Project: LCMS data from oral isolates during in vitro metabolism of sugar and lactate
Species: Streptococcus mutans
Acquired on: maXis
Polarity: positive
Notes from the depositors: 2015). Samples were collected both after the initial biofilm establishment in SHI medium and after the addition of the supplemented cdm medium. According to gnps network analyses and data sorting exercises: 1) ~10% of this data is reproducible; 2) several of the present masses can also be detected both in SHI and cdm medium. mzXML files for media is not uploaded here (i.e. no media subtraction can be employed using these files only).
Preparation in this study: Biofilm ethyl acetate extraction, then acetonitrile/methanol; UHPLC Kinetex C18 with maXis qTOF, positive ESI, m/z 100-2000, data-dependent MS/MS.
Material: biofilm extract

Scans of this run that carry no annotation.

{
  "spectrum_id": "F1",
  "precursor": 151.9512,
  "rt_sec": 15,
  "masses": [98.058, 98.980, 105.001, 106.064, 107.960, 110.011, 110.919, 116.970, 118.062, 120.081, 122.088, 123.068, 123.090, 128.025, 132.005, 134.095, 135.104, 135.991, 136.108, 149.111, 150.016, 150.128],
  "heights": [36, 39, 30, 30, 35, 33, 30, 32, 39, 98, 35, 56, 31, 39, 30, 412, 729, 40, 223, 32, 52, 999]
}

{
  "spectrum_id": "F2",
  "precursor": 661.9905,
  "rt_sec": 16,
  "masses": [271.884, 302.964, 336.960, 364.992, 381.400, 386.418, 414.848, 416.020, 431.898, 432.001, 434.931, 463.072, 491.958, 507.153, 557.374, 567.815, 590.768, 600.857, 622.024, 623.522, 637.987, 659.983],
  "heights": [155, 148, 107, 107, 148, 109, 109, 148, 109, 123, 141, 125, 151, 146, 109, 125, 137, 130, 132, 125, 111, 999]
}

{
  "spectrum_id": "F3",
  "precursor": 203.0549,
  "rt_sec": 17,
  "masses": [108.016, 112.026, 117.019, 120.022, 123.966, 125.014, 128.948, 131.001, 132.027, 135.029, 137.023, 147.035, 156.013, 157.048, 158.962, 160.966, 162.982, 163.969, 171.115, 172.976, 200.098, 203.051],
  "heights": [183, 178, 138, 157, 161, 197, 150, 489, 147, 183, 166, 173, 270, 185, 147, 154, 176, 140, 138, 138, 150, 999]
}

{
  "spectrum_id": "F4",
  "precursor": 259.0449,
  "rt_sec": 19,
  "masses": [111.044, 119.107, 128.985, 131.003, 143.078, 149.011, 160.013, 161.011, 169.023, 173.010, 177.004, 187.960, 191.009, 197.973, 207.032, 216.182, 223.051, 238.142, 239.034, 243.052, 247.134, 257.252],
  "heights": [351, 291, 296, 774, 335, 368, 307, 340, 302, 307, 406, 368, 599, 318, 307, 307, 313, 505, 340, 324, 417, 999]
}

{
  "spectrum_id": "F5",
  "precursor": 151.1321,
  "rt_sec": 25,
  "masses": [90.977, 95.075, 97.012, 105.053, 106.064, 108.076, 110.009, 117.031, 118.062, 119.018, 120.081, 120.108, 128.991, 132.002, 134.059, 134.096, 134.967, 135.004, 135.104, 136.107, 149.120, 151.131],
  "heights": [43, 55, 50, 52, 44, 65, 46, 60, 58, 61, 180, 46, 47, 50, 51, 565, 48, 46, 999, 45, 54, 220]
}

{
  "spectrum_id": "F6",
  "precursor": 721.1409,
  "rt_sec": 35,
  "masses": [100.112, 188.955, 300.910, 347.986, 379.125, 380.984, 393.974, 415.967, 451.830, 477.986, 480.003, 528.184, 540.015, 541.023, 547.201, 562.870, 568.142, 622.027, 623.035, 624.033, 644.019, 645.006],
  "heights": [446, 82, 64, 64, 67, 78, 61, 68, 74, 102, 68, 99, 103, 89, 64, 61, 77, 999, 360, 73, 196, 81]
}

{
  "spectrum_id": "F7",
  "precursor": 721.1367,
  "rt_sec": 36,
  "masses": [100.113, 311.974, 329.949, 342.996, 353.944, 410.953, 437.229, 448.937, 457.985, 540.007, 540.999, 544.917, 557.974, 589.037, 617.473, 622.029, 623.032, 624.028, 637.021, 637.523, 644.005, 646.003],
  "heights": [243, 102, 72, 109, 74, 69, 80, 72, 102, 123, 66, 66, 66, 80, 78, 999, 277, 66, 78, 68, 257, 68]
}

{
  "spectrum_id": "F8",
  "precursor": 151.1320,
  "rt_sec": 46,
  "masses": [90.973, 91.055, 103.058, 106.064, 107.087, 110.009, 120.084, 122.096, 128.017, 131.932, 132.004, 132.976, 134.097, 135.104, 136.111, 143.085, 149.011, 149.113, 151.130],
  "heights": [55, 54, 73, 40, 76, 54, 70, 58, 70, 38, 67, 66, 345, 999, 141, 40, 66, 42, 299]
}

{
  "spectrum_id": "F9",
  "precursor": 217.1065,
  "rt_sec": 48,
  "masses": [129.980, 131.001, 147.115, 148.113, 154.940, 167.032, 170.976, 174.992, 177.009, 177.112, 179.995, 196.173, 198.185, 204.138, 207.020, 217.104],
  "heights": [99, 166, 60, 90, 80, 91, 95, 72, 78, 41, 103, 52, 62, 114, 85, 999]
}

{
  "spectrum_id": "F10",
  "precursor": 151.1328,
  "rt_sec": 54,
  "masses": [94.073, 98.976, 106.068, 120.076, 120.097, 121.085, 128.023, 128.957, 132.003, 133.009, 133.089, 134.096, 135.105, 135.156, 135.930, 136.108, 137.109, 139.013, 148.108, 149.120, 151.129],
  "heights": [58, 71, 60, 53, 53, 52, 44, 27, 159, 64, 80, 309, 999, 39, 53, 91, 44, 25, 52, 55, 330]
}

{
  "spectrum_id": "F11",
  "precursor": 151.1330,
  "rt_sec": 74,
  "masses": [95.894, 106.066, 111.009, 120.083, 120.145, 122.015, 132.002, 132.999, 133.091, 134.098, 134.166, 135.103, 136.107, 149.021, 149.123, 151.130],
  "heights": [51, 144, 64, 128, 37, 73, 34, 38, 65, 362, 31, 999, 121, 47, 67, 232]
}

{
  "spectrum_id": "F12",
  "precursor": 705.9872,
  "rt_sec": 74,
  "masses": [256.887, 346.047, 479.432, 486.846, 501.900, 508.798, 522.009, 522.901, 525.462, 532.446, 548.030, 551.604, 573.944, 575.466, 582.017, 588.419, 597.194, 608.869, 644.012, 645.015, 697.824, 705.979],
  "heights": [92, 134, 107, 86, 111, 121, 86, 132, 103, 105, 152, 95, 95, 101, 105, 119, 101, 103, 999, 171, 99, 179]
}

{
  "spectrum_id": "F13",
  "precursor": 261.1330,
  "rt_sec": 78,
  "masses": [105.068, 108.053, 118.998, 126.002, 145.975, 149.011, 173.012, 174.984, 175.039, 192.906, 193.000, 193.058, 203.005, 214.929, 217.187, 219.113, 233.186, 237.068, 238.215, 257.024, 259.140, 261.129],
  "heights": [141, 171, 136, 130, 149, 102, 97, 134, 112, 112, 108, 138, 112, 99, 119, 143, 121, 138, 108, 121, 136, 999]
}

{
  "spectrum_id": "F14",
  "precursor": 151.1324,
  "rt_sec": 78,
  "masses": [102.006, 105.038, 106.019, 109.021, 111.013, 115.999, 116.994, 120.047, 120.085, 121.083, 123.095, 129.018, 132.005, 133.009, 134.095, 134.941, 135.038, 135.105, 136.108, 138.020, 144.996, 151.130],
  "heights": [104, 102, 115, 100, 117, 102, 96, 119, 176, 117, 111, 157, 109, 105, 560, 104, 121, 999, 259, 140, 119, 483]
}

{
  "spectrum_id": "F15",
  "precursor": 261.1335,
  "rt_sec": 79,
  "masses": [100.991, 107.056, 116.053, 118.926, 119.927, 130.987, 144.977, 164.906, 166.982, 169.048, 172.118, 174.905, 175.001, 177.043, 180.949, 196.922, 199.035, 202.003, 202.895, 214.932, 245.039, 257.033],
  "heights": [685, 670, 871, 813, 842, 856, 657, 557, 842, 571, 885, 585, 642, 999, 670, 942, 728, 756, 685, 571, 699, 599]
}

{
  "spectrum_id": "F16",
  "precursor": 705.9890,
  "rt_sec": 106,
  "masses": [315.920, 338.104, 358.003, 364.118, 402.848, 454.797, 477.873, 478.914, 482.221, 503.305, 525.895, 528.980, 538.207, 569.823, 579.479, 583.491, 602.012, 636.133, 644.007, 645.015, 647.006, 705.981],
  "heights": [137, 111, 172, 104, 151, 175, 132, 97, 156, 156, 130, 125, 163, 139, 125, 161, 290, 130, 999, 208, 106, 376]
}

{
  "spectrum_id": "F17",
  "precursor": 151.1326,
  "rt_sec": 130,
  "masses": [107.011, 108.082, 119.013, 119.083, 120.079, 122.096, 132.005, 134.096, 135.103, 136.107, 136.141, 148.113, 151.131],
  "heights": [116, 108, 145, 88, 214, 106, 206, 436, 999, 310, 88, 126, 196]
}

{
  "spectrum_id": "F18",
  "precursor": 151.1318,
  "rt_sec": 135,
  "masses": [88.965, 93.068, 93.120, 107.071, 107.958, 116.934, 118.064, 120.078, 122.019, 123.011, 131.998, 134.095, 135.103, 136.103, 136.983, 139.053, 140.955, 146.996],
  "heights": [54, 67, 54, 76, 58, 93, 48, 78, 102, 65, 58, 290, 999, 93, 60, 90, 64, 61]
}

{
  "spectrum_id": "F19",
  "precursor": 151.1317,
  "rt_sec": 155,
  "masses": [91.055, 93.066, 101.036, 110.007, 116.934, 119.072, 120.080, 121.083, 122.057, 122.099, 123.871, 128.020, 132.003, 133.004, 134.095, 135.103, 136.080, 136.107, 137.116, 138.087, 148.113, 151.131],
  "heights": [86, 86, 97, 83, 79, 89, 173, 77, 83, 88, 57, 100, 89, 88, 565, 999, 142, 214, 59, 63, 54, 330]
}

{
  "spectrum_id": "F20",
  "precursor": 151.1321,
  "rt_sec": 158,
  "masses": [94.063, 108.076, 110.979, 113.936, 119.018, 120.078, 121.089, 122.022, 132.003, 133.082, 134.098, 135.105, 136.107, 137.081, 146.999, 149.115, 151.130],
  "heights": [75, 79, 108, 122, 113, 283, 81, 60, 140, 45, 389, 999, 277, 53, 87, 84, 259]
}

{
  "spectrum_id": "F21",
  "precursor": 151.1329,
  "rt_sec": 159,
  "masses": [90.977, 94.976, 106.009, 110.009, 110.977, 113.962, 120.080, 121.085, 122.099, 128.020, 132.002, 134.094, 135.104, 136.109, 151.129],
  "heights": [115, 81, 123, 102, 95, 76, 195, 136, 110, 125, 100, 375, 999, 199, 490]
}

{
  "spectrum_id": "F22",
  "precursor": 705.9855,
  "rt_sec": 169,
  "masses": [259.112, 293.970, 301.999, 313.192, 349.837, 374.944, 390.415, 527.928, 539.024, 542.926, 555.477, 561.983, 602.016, 615.112, 615.922, 619.414, 621.079, 640.734, 644.008, 645.018, 690.007, 705.979],
  "heights": [112, 136, 127, 132, 98, 127, 116, 96, 105, 125, 114, 139, 105, 152, 101, 123, 132, 116, 999, 338, 127, 273]
}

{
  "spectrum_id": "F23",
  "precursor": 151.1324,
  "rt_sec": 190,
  "masses": [91.051, 104.087, 106.005, 106.076, 108.901, 110.009, 110.061, 112.015, 115.052, 118.924, 120.079, 122.097, 131.999, 134.095, 135.052, 135.104, 135.142, 136.106, 147.028, 148.033, 148.111, 151.132],
  "heights": [79, 64, 81, 60, 58, 69, 78, 70, 80, 65, 74, 88, 60, 577, 76, 999, 78, 140, 83, 72, 119, 261]
}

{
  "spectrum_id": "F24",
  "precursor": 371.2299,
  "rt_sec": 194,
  "masses": [100.968, 135.045, 172.009, 185.039, 229.916, 246.914, 255.985, 267.860, 267.908, 274.862, 282.018, 284.041, 289.040, 289.942, 312.143, 328.920, 330.991, 338.994, 349.008, 350.005, 351.947, 359.246],
  "heights": [474, 456, 568, 534, 500, 525, 542, 551, 542, 448, 534, 629, 586, 517, 474, 448, 465, 517, 999, 500, 482, 474]
}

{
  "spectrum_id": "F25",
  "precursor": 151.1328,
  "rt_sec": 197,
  "masses": [99.002, 99.016, 110.973, 119.071, 120.085, 121.087, 122.019, 132.002, 132.947, 134.095, 135.104, 136.107, 145.975, 151.131],
  "heights": [57, 28, 41, 37, 53, 53, 41, 43, 51, 233, 999, 132, 67, 100]
}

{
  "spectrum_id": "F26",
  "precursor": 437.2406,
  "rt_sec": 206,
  "masses": [220.961, 262.203, 272.045, 277.906, 296.840, 300.951, 313.903, 323.213, 327.215, 337.961, 351.970, 352.182, 359.118, 362.282, 373.050, 373.412, 378.897, 387.969, 398.013, 405.088, 407.205, 426.488],
  "heights": [571, 999, 488, 428, 785, 523, 571, 404, 547, 642, 713, 547, 666, 428, 595, 713, 547, 547, 773, 595, 713, 618]
}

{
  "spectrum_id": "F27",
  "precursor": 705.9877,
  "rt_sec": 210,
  "masses": [300.934, 322.970, 347.003, 393.294, 447.951, 453.066, 456.763, 486.425, 490.899, 595.061, 602.008, 605.451, 612.430, 622.028, 644.011, 645.014, 646.020, 659.488, 666.190, 690.009, 702.558, 705.981],
  "heights": [148, 129, 126, 111, 114, 101, 101, 124, 114, 124, 111, 136, 109, 203, 999, 171, 119, 109, 111, 106, 153, 193]
}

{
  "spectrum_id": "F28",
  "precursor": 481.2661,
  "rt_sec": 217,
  "masses": [128.986, 151.117, 189.990, 193.994, 208.081, 223.096, 257.886, 266.977, 297.967, 303.994, 337.077, 345.122, 347.010, 370.890, 399.468, 403.451, 416.068, 435.973, 441.296, 442.299, 448.726, 467.141],
  "heights": [547, 963, 749, 630, 714, 737, 547, 559, 642, 714, 999, 856, 630, 535, 939, 666, 702, 535, 761, 749, 535, 784]
}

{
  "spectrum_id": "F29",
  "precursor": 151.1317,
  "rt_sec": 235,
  "masses": [90.977, 100.954, 103.054, 107.071, 108.084, 110.976, 118.064, 120.080, 121.085, 123.064, 134.096, 135.104, 136.109, 137.100, 148.116, 151.131],
  "heights": [43, 69, 60, 118, 48, 69, 50, 165, 124, 58, 516, 999, 177, 44, 62, 343]
}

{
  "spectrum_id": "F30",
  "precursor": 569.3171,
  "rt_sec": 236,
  "masses": [167.070, 220.976, 225.080, 278.932, 284.917, 314.913, 332.888, 336.952, 354.817, 383.186, 391.844, 412.807, 413.733, 424.850, 430.022, 466.943, 493.000, 508.969, 531.148, 567.080, 569.310],
  "heights": [142, 104, 82, 84, 100, 88, 74, 80, 64, 94, 122, 72, 84, 60, 124, 82, 74, 100, 48, 96, 999]
}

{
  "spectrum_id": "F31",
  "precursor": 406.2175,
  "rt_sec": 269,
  "masses": [104.938, 131.001, 133.967, 134.981, 147.004, 166.089, 175.973, 183.949, 190.075, 195.099, 209.084, 237.096, 252.979, 266.942, 277.080, 292.985, 316.947, 328.888, 344.232, 345.119, 403.706, 406.214],
  "heights": [63, 82, 75, 81, 86, 78, 66, 130, 64, 79, 75, 62, 73, 86, 81, 72, 64, 126, 72, 78, 160, 999]
}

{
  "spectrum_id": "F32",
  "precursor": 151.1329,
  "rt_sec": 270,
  "masses": [90.985, 94.024, 107.071, 110.007, 110.973, 119.951, 120.082, 122.096, 128.993, 132.005, 132.958, 133.084, 134.096, 135.104, 136.107, 137.070, 146.999, 148.111, 151.131],
  "heights": [74, 43, 71, 85, 78, 105, 183, 60, 59, 80, 46, 63, 230, 999, 140, 44, 43, 59, 95]
}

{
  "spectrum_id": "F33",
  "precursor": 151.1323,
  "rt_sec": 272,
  "masses": [91.067, 95.077, 106.064, 110.973, 112.007, 117.039, 118.062, 120.082, 121.085, 122.094, 128.023, 132.005, 133.009, 133.089, 134.097, 134.163, 134.939, 135.104, 136.106, 148.113, 149.055, 151.130],
  "heights": [74, 63, 51, 51, 48, 53, 60, 111, 49, 34, 67, 56, 53, 39, 533, 29, 27, 999, 141, 59, 46, 340]
}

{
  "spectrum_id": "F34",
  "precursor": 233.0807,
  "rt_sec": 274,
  "masses": [129.018, 144.960, 149.130, 158.970, 161.952, 170.961, 178.118, 178.144, 179.979, 187.960, 193.931, 209.995, 211.144, 212.944, 214.180, 215.118, 233.078],
  "heights": [101, 86, 99, 51, 82, 86, 105, 125, 112, 99, 105, 62, 95, 86, 88, 116, 999]
}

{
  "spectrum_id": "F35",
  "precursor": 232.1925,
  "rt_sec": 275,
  "masses": [125.017, 149.011, 160.928, 170.997, 172.952, 186.184, 187.186, 190.078, 193.928, 197.033, 207.055, 230.206, 232.191],
  "heights": [67, 84, 84, 138, 109, 304, 117, 107, 90, 122, 109, 76, 999]
}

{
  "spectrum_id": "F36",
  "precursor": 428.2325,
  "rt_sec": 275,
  "masses": [167.039, 188.097, 218.206, 263.891, 274.898, 282.918, 284.917, 288.993, 357.228, 366.434, 373.066, 388.969, 391.021, 394.175, 410.050, 417.237, 418.255, 418.756, 425.220, 425.733, 426.234, 428.230],
  "heights": [82, 73, 87, 79, 66, 106, 140, 67, 69, 73, 83, 100, 79, 86, 80, 86, 73, 83, 82, 87, 90, 999]
}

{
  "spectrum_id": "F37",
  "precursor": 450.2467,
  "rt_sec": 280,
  "masses": [133.084, 227.118, 232.934, 279.022, 288.962, 298.894, 309.967, 313.206, 332.064, 333.030, 341.222, 351.914, 371.262, 391.182, 404.968, 427.488, 439.079, 439.258, 447.234, 447.736, 448.238, 450.241],
  "heights": [94, 100, 102, 110, 98, 79, 106, 90, 108, 121, 77, 85, 89, 85, 87, 85, 89, 121, 152, 90, 96, 999]
}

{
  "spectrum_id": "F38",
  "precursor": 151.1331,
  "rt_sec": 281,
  "masses": [93.062, 103.056, 106.066, 109.090, 110.975, 117.068, 118.064, 120.081, 121.085, 124.013, 132.014, 132.076, 133.011, 134.095, 135.104, 136.106, 137.116, 137.161, 138.090, 143.092, 148.118, 151.131],
  "heights": [33, 39, 35, 44, 46, 48, 36, 105, 54, 43, 24, 27, 31, 291, 999, 226, 50, 43, 30, 42, 62, 104]
}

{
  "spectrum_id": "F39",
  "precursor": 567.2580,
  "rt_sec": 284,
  "masses": [141.095, 173.083, 175.047, 193.992, 235.132, 293.957, 342.414, 364.061, 370.951, 409.909, 449.431, 471.923, 472.875, 481.504, 490.891, 516.277, 516.782, 527.261, 564.242, 564.751, 565.236, 567.257],
  "heights": [128, 135, 140, 135, 143, 165, 131, 201, 145, 148, 116, 123, 157, 138, 121, 278, 251, 145, 119, 227, 160, 999]
}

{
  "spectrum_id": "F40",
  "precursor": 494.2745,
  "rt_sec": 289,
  "masses": [177.115, 189.051, 224.105, 268.140, 277.067, 282.092, 290.317, 292.025, 310.987, 328.942, 374.062, 425.023, 437.233, 464.469, 469.246, 473.577, 474.060, 474.547, 483.278, 491.764, 491.989, 494.268],
  "heights": [107, 103, 132, 128, 99, 122, 116, 111, 105, 107, 97, 122, 109, 112, 137, 152, 114, 95, 126, 326, 99, 999]
}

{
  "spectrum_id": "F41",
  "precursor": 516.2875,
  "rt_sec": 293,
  "masses": [111.038, 144.077, 144.984, 210.113, 212.010, 241.108, 284.988, 296.024, 301.943, 303.952, 321.980, 338.899, 355.061, 380.992, 383.384, 417.100, 424.141, 426.263, 436.933, 490.331, 513.271, 516.282],
  "heights": [89, 85, 95, 176, 80, 77, 99, 83, 90, 99, 77, 89, 83, 80, 100, 100, 80, 83, 80, 90, 116, 999]
}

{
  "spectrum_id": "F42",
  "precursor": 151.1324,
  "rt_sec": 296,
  "masses": [94.077, 106.067, 108.082, 117.057, 117.954, 119.081, 120.082, 128.024, 130.019, 132.005, 134.096, 135.104, 136.076, 136.109, 136.137, 137.032, 138.118, 149.120, 151.128],
  "heights": [72, 69, 54, 63, 66, 58, 118, 78, 60, 42, 639, 999, 54, 194, 41, 28, 71, 60, 557]
}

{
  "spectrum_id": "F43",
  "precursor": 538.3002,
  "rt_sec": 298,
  "masses": [152.070, 189.086, 253.096, 276.154, 304.963, 312.907, 313.030, 369.848, 377.465, 386.406, 394.990, 436.958, 446.007, 474.122, 487.145, 497.940, 516.599, 519.802, 521.768, 529.003, 535.798, 536.016],
  "heights": [651, 953, 727, 681, 681, 636, 787, 802, 968, 757, 681, 636, 757, 757, 711, 999, 666, 620, 953, 620, 742, 757]
}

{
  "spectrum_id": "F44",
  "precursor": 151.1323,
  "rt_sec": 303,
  "masses": [92.068, 107.082, 110.975, 117.065, 119.078, 120.080, 121.089, 122.059, 122.095, 128.018, 128.984, 132.004, 134.096, 135.104, 136.107, 151.130],
  "heights": [37, 33, 27, 33, 30, 80, 27, 32, 25, 31, 34, 36, 280, 999, 101, 203]
}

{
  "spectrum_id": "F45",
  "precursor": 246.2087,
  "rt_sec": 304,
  "masses": [88.081, 116.953, 128.945, 133.103, 134.999, 135.085, 153.071, 157.972, 161.001, 174.111, 177.033, 179.006, 185.987, 186.188, 187.189, 196.994, 203.062, 213.924, 224.981, 228.226, 243.025, 246.205],
  "heights": [112, 121, 78, 119, 110, 137, 148, 159, 137, 116, 148, 105, 175, 322, 213, 157, 99, 150, 137, 110, 81, 999]
}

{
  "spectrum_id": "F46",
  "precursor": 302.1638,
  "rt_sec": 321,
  "masses": [97.065, 116.054, 140.145, 143.033, 145.961, 161.115, 165.940, 165.974, 172.113, 181.051, 182.949, 188.941, 204.935, 225.893, 234.937, 250.790, 259.022, 268.127, 270.079, 283.059, 300.276, 302.162],
  "heights": [125, 96, 96, 86, 89, 85, 102, 88, 72, 75, 78, 74, 78, 67, 85, 74, 82, 108, 83, 93, 212, 999]
}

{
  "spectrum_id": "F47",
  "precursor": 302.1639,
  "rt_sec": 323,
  "masses": [113.044, 116.054, 140.144, 149.006, 156.969, 171.962, 172.118, 175.113, 177.091, 185.082, 221.150, 223.149, 235.173, 241.981, 252.934, 258.001, 260.925, 276.203, 285.276, 296.806, 300.277, 302.160],
  "heights": [88, 128, 144, 88, 76, 70, 75, 60, 78, 89, 80, 72, 72, 78, 65, 97, 67, 60, 64, 77, 156, 999]
}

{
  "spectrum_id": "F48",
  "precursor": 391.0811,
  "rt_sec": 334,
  "masses": [165.977, 166.984, 167.986, 240.053, 241.063, 242.065, 243.068, 247.061, 248.068, 249.072, 255.074, 256.076, 257.073, 269.072, 278.080, 279.077, 308.061, 315.074, 332.060, 338.994, 362.076, 391.077],
  "heights": [137, 257, 56, 52, 87, 62, 72, 82, 219, 103, 202, 95, 103, 120, 250, 75, 44, 48, 58, 44, 56, 999]
}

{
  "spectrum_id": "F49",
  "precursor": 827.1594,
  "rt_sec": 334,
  "masses": [184.079, 207.066, 404.135, 555.150, 556.155, 567.165, 589.573, 612.149, 613.165, 614.163, 615.165, 616.168, 622.056, 644.548, 683.962, 724.165, 781.143, 782.151, 783.147, 784.121, 811.651, 827.149],
  "heights": [118, 116, 108, 118, 203, 134, 178, 149, 118, 848, 372, 120, 122, 136, 108, 110, 999, 739, 161, 228, 122, 751]
}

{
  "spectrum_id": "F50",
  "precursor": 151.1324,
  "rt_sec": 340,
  "masses": [103.054, 107.077, 110.009, 119.046, 120.080, 122.092, 132.002, 134.096, 134.925, 135.104, 135.147, 136.111, 138.094, 148.113, 151.131],
  "heights": [32, 29, 64, 36, 109, 29, 38, 351, 32, 999, 34, 89, 35, 32, 234]
}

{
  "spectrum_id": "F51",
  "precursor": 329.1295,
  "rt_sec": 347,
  "masses": [111.973, 126.067, 136.965, 156.911, 182.952, 195.928, 199.980, 205.052, 242.898, 244.924, 247.069, 249.059, 263.161, 271.097, 294.171, 295.203, 299.128, 309.249, 313.199, 314.186, 327.247, 329.125],
  "heights": [102, 104, 118, 108, 140, 116, 100, 95, 95, 97, 146, 142, 85, 95, 118, 124, 100, 89, 106, 126, 89, 999]
}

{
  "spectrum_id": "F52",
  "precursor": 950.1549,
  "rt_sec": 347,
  "masses": [107.966, 136.000, 271.113, 328.231, 329.125, 329.259, 330.130, 330.376, 331.135, 344.989, 369.025, 484.934, 533.945, 580.974, 644.006, 662.266, 680.785, 682.037, 684.451, 720.870, 739.947, 814.989],
  "heights": [29, 37, 34, 57, 999, 34, 282, 30, 47, 29, 34, 31, 40, 31, 214, 39, 45, 40, 35, 42, 49, 33]
}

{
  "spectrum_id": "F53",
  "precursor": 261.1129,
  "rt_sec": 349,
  "masses": [101.950, 112.986, 131.088, 135.004, 142.009, 155.079, 186.091, 188.919, 199.955, 204.110, 212.982, 219.108, 219.929, 221.029, 228.945, 231.091, 232.030, 236.012, 242.920, 246.125, 256.948, 261.110],
  "heights": [64, 78, 80, 64, 90, 59, 53, 82, 67, 65, 67, 76, 83, 42, 55, 104, 59, 39, 52, 82, 50, 999]
}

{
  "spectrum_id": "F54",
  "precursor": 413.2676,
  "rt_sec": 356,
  "masses": [166.984, 167.986, 248.066, 249.075, 255.072, 257.078, 269.069, 270.066, 278.077, 298.784, 304.015, 315.065, 317.035, 367.242, 390.077, 391.077, 391.690, 392.079, 393.077, 398.291, 400.079, 401.085],
  "heights": [381, 186, 403, 198, 140, 178, 124, 110, 208, 119, 119, 213, 134, 122, 168, 999, 112, 164, 112, 117, 307, 232]
}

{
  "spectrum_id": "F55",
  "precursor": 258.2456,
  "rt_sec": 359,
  "masses": [122.066, 122.105, 150.980, 154.983, 156.055, 166.985, 173.006, 175.994, 202.994, 214.213, 217.918, 219.107, 219.932, 220.113, 223.022, 226.066, 232.954, 236.945, 248.228, 249.936, 256.262, 258.243],
  "heights": [142, 172, 155, 189, 182, 182, 162, 165, 186, 165, 192, 192, 206, 186, 145, 182, 240, 152, 192, 165, 172, 999]
}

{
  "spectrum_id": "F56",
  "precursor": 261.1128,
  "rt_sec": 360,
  "masses": [102.057, 105.070, 112.991, 116.917, 153.046, 155.149, 170.997, 173.010, 177.990, 179.968, 180.947, 214.215, 215.215, 236.003, 238.941, 239.046, 242.206, 243.214, 258.743, 259.118, 259.260, 261.109],
  "heights": [33, 28, 42, 37, 23, 26, 27, 30, 42, 23, 21, 62, 65, 42, 43, 37, 30, 29, 21, 34, 34, 999]
}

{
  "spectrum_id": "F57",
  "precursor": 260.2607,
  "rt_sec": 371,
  "masses": [101.952, 104.061, 106.085, 130.069, 135.082, 146.989, 154.080, 165.978, 167.992, 168.987, 172.111, 173.052, 176.998, 198.954, 201.203, 212.123, 214.947, 216.921, 217.038, 219.110, 241.000, 260.258],
  "heights": [50, 37, 145, 39, 54, 53, 57, 42, 52, 43, 53, 43, 59, 53, 50, 55, 49, 37, 44, 40, 52, 999]
}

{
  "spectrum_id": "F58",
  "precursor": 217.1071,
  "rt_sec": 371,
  "masses": [100.990, 131.002, 145.049, 146.997, 160.988, 165.108, 168.118, 174.991, 175.949, 186.123, 193.000, 198.186, 205.055, 209.018, 217.104],
  "heights": [110, 100, 93, 108, 99, 130, 164, 150, 81, 122, 99, 132, 106, 77, 999]
}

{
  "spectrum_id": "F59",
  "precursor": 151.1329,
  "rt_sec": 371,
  "masses": [89.021, 91.051, 93.056, 103.056, 106.066, 108.078, 110.011, 118.073, 119.071, 120.081, 122.059, 122.099, 128.988, 132.002, 133.075, 134.096, 135.104, 136.107, 137.065, 138.087, 148.109, 151.130],
  "heights": [40, 47, 41, 35, 41, 49, 39, 37, 49, 188, 46, 93, 41, 116, 46, 338, 999, 166, 60, 46, 45, 284]
}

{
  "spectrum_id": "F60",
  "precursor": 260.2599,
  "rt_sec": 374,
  "masses": [104.006, 106.085, 130.997, 131.083, 154.112, 158.931, 166.972, 167.011, 169.103, 171.068, 175.936, 194.910, 197.981, 204.961, 214.888, 216.956, 219.104, 234.005, 237.028, 238.830, 260.259],
  "heights": [350, 443, 197, 250, 222, 173, 266, 189, 210, 153, 185, 177, 322, 165, 201, 246, 201, 234, 242, 145, 999]
}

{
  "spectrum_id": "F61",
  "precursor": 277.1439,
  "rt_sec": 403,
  "masses": [131.004, 145.015, 156.951, 161.135, 167.991, 178.022, 179.051, 183.917, 194.930, 200.913, 224.982, 233.126, 237.093, 245.040, 251.961, 255.066, 257.152, 259.171, 271.209, 275.107, 275.150, 277.140],
  "heights": [113, 115, 122, 118, 137, 115, 156, 149, 125, 103, 185, 91, 113, 139, 166, 108, 125, 115, 142, 82, 96, 999]
}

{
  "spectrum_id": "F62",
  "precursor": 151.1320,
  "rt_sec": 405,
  "masses": [92.907, 93.054, 103.056, 106.067, 108.078, 110.982, 115.052, 118.071, 119.075, 120.079, 122.099, 132.003, 132.085, 133.011, 134.097, 135.104, 136.108, 146.031, 147.084, 148.113, 149.119, 151.131],
  "heights": [36, 32, 45, 40, 36, 47, 46, 34, 47, 214, 47, 49, 38, 43, 352, 999, 169, 33, 43, 35, 37, 279]
}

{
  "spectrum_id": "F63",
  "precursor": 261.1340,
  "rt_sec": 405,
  "masses": [123.115, 131.013, 136.956, 154.911, 156.961, 166.032, 175.026, 179.963, 187.108, 189.933, 197.976, 198.999, 203.051, 218.933, 219.131, 220.024, 221.023, 221.118, 237.952, 253.052, 259.172, 259.182],
  "heights": [710, 802, 631, 394, 723, 999, 684, 421, 710, 539, 723, 907, 985, 368, 644, 605, 513, 696, 578, 526, 867, 644]
}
